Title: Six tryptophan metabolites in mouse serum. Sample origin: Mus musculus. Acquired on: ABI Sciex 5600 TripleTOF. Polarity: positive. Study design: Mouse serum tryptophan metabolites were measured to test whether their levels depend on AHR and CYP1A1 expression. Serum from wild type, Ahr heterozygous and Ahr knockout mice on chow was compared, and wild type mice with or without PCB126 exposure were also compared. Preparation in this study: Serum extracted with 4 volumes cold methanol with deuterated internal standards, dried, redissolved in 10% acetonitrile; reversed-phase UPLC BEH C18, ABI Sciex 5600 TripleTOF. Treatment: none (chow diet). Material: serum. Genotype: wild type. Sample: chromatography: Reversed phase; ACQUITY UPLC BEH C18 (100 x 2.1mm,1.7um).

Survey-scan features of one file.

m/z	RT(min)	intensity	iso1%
775.9467	6.87	1.7e2	-
728.4108	6.87	1.7e2	-
705.4197	6.87	1.4e2	125
165.0903	6.87	1.4e2	-
97.9676	6.87	1.2e2	-
209.0776	6.91	6.0e2	-
933.4595	6.91	3.9e2	-
151.0746	6.91	3.9e2	-
991.8012	6.91	3.8e2	-
991.6164	6.91	3.4e2	-
933.4009	6.91	3.4e2	-
399.2576	6.91	3.1e2	-
991.5522	6.91	3.0e2	-
416.2826	6.91	2.9e2	-
991.8624	6.91	2.8e2	-
933.5178	6.91	2.7e2	-
991.9272	6.91	2.6e2	-
881.7117	6.91	2.4e2	-
123.0802	6.91	2.1e2	-
782.9358	6.91	1.5e2	110
817.9704	6.91	1.5e2	-
835.2014	6.91	1.3e2	-
991.9854	6.91	1.3e2	-
236.9387	6.91	1.1e2	-
991.6777	6.95	4.9e2	-
655.4004	6.95	2.9e2	-
991.4896	6.95	2.6e2	-
325.2209	6.95	2.3e2	-
881.5449	6.95	2.2e2	-
839.9805	6.95	1.8e2	-
714.4076	6.95	1.5e2	-
858.5059	6.95	1.5e2	-
195.9121	6.95	1.3e2	-
507.6384	6.95	1.2e2	-
156.9644	6.95	1.1e2	-
527.8174	6.95	9.2e1	-
502.6449	6.95	7.8e1	-
654.3982	6.95	6.6e1	-
347.2027	6.99	1.2e3	-
642.8701	6.99	6.2e2	89
